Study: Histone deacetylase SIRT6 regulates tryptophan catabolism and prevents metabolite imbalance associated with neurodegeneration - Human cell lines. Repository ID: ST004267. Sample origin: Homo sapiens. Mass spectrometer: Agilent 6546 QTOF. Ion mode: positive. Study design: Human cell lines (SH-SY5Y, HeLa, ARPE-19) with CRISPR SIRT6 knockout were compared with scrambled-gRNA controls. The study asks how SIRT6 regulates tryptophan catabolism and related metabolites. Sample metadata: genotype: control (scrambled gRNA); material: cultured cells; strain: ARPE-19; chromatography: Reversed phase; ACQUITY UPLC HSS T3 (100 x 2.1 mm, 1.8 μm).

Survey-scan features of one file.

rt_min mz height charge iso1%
14.11 195.174 4.6e4 - -
14.11 257.147 4.4e4 1 17
14.11 211.169 1.7e4 - -
14.15 249.184 5.2e4 - -
14.15 204.138 2.6e4 - -
14.15 788.540 2.0e4 - -
14.15 352.229 1.8e4 - -
14.17 336.310 6.1e4 - -
14.17 572.435 1.9e4 - -
14.19 436.393 1.0e5 1 40
14.19 338.266 4.5e4 - -
14.19 242.190 3.6e4 - -
14.19 316.284 2.8e4 - -
14.19 848.514 2.6e4 1 48
14.19 522.354 2.5e4 - -
14.19 853.472 2.1e4 1 53
14.19 455.344 1.9e4 - -
14.19 808.504 1.7e4 1 53
14.22 528.409 2.6e4 - -
14.22 209.153 2.5e4 - -
14.22 533.365 1.7e4 - -
14.24 804.483 4.4e4 1 49
14.24 809.443 2.3e4 1 53
14.24 322.271 2.0e4 - -
14.24 295.226 1.9e4 - -
14.26 156.042 9.4e4 - -
14.28 322.237 9.7e4 - -
14.28 484.383 4.3e4 1 31
14.28 760.461 3.8e4 1 51
14.28 402.409 3.3e4 - -
14.28 489.339 3.0e4 - -
14.28 765.417 2.6e4 1 46
14.32 445.312 5.1e4 1 26
14.32 440.357 5.0e4 1 27
14.34 351.261 5.9e4 1 24
14.34 716.435 3.8e4 1 44
14.34 721.390 2.6e4 1 53
14.36 401.287 9.2e4 1 25
14.36 365.135 8.0e4 - -
14.36 396.331 5.0e4 1 23
